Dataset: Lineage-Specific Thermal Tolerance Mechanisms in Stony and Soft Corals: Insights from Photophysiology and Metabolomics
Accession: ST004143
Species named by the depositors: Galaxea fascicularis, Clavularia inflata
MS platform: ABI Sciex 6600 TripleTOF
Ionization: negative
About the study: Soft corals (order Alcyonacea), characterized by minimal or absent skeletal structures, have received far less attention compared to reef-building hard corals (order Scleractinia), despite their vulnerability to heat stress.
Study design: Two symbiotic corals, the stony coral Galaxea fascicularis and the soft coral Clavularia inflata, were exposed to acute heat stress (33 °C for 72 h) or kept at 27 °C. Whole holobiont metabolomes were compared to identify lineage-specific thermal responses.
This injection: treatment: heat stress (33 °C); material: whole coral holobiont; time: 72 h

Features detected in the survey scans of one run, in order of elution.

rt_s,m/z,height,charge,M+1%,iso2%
191,170.911,1.3e6,-,-,-
191,132.900,1.1e6,-,-,-
191,161.842,1.1e6,-,-,-
191,169.834,9.7e5,-,-,-
191,240.028,8.8e5,-,-,-
191,138.031,7.2e5,-,-,-
191,159.068,7.0e5,-,-,-
191,165.837,6.8e5,-,-,-
191,111.031,6.2e5,-,-,-
191,261.134,6.2e5,-,-,-
191,170.833,6.2e5,-,-,-
191,140.047,5.6e5,-,-,-
192,93.009,7.6e6,-,-,-
192,126.971,7.4e6,-,-,-
192,136.892,6.9e6,-,-,-
192,255.233,2.9e6,1,17,-
192,192.959,2.8e6,-,-,-
192,117.021,2.3e6,-,-,-
192,133.052,1.5e6,-,-,-
192,504.310,1.4e6,-,-,-
192,194.956,1.0e6,-,-,-
192,163.840,9.5e5,-,-,-
192,96.009,9.3e5,-,-,-
192,73.041,8.1e5,-,-,-
192,161.995,8.0e5,-,-,-
192,759.326,7.5e5,-,-,-
192,94.030,6.8e5,-,-,-
192,252.952,5.9e5,-,-,-
192,185.047,5.5e5,-,-,-
192,568.399,7.9e6,1,31,-
192,79.030,7.6e6,-,-,-
192,110.036,6.2e6,-,-,-
192,480.310,4.3e6,1,27,-
192,551.383,3.5e6,1,29,-
192,544.354,3.4e6,1,28,-
192,554.347,2.2e6,1,27,-
192,514.295,1.8e6,-,-,-
192,537.331,1.1e6,-,-,-
192,530.303,1.0e6,-,-,-
192,747.360,8.5e5,1,48,-
192,159.966,7.9e5,-,-,-
192,783.337,7.5e5,-,-,-
192,155.866,7.0e5,-,-,-
192,71.279,6.6e5,-,-,-
192,146.036,5.9e5,-,-,-
192,179.071,5.8e5,-,-,-
192,103.030,5.7e5,-,-,-
192,699.460,5.5e5,-,-,-
192,80.002,5.3e5,-,-,-
193,122.036,2.9e6,-,-,-
193,627.488,2.5e6,1,35,-
193,169.062,1.6e6,-,-,-
193,104.025,9.2e5,-,-,-
193,132.057,9.0e5,-,-,-
193,476.351,8.9e5,-,-,-
193,524.278,7.4e5,-,-,-
193,275.202,6.6e5,-,-,-
193,149.036,5.7e5,-,-,-
194,71.014,4.9e6,-,-,-
194,554.383,1.8e6,1,29,-
194,118.965,1.6e6,-,-,-
194,462.336,8.8e5,-,-,-
194,174.043,8.2e5,-,-,-
194,140.035,5.3e5,-,-,-
194,87.020,6.5e6,-,-,-
194,480.346,3.5e6,1,23,-
194,123.056,5.9e5,-,-,-
194,721.345,5.4e5,-,-,-
195,213.026,2.0e6,-,-,-
195,229.003,1.6e6,-,-,-
195,975.488,7.6e5,1,57,-
195,148.052,6.7e5,-,-,-
195,167.072,6.7e5,-,-,-
195,120.962,6.1e5,-,-,-
195,257.819,5.4e5,-,-,-
195,208.063,5.3e5,-,-,-
195,448.320,9.9e6,1,23,-
195,82.041,5.1e6,-,-,-
195,109.041,2.7e6,-,-,-
195,95.025,2.5e6,-,-,-
195,478.294,2.5e6,1,24,-
195,540.368,2.0e6,-,-,-
195,119.036,1.8e6,-,-,-
195,136.052,1.2e6,-,-,-
195,939.512,1.0e6,1,74,-
195,208.000,7.3e5,-,-,-
195,123.020,7.1e5,-,-,-
196,113.036,2.5e6,-,-,-
196,523.352,5.7e5,-,-,-
197,372.107,7.5e5,-,-,-
197,119.947,5.5e5,-,-,-
197,136.023,5.3e5,-,-,-
197,124.052,2.8e6,-,-,-
197,119.025,1.3e6,-,-,-
197,439.391,7.7e5,-,-,-
198,452.279,2.1e6,1,19,-
198,192.030,1.8e6,-,-,-
198,681.407,5.5e5,-,-,-
199,671.514,3.7e6,1,40,8
199,111.009,6.8e5,-,-,-
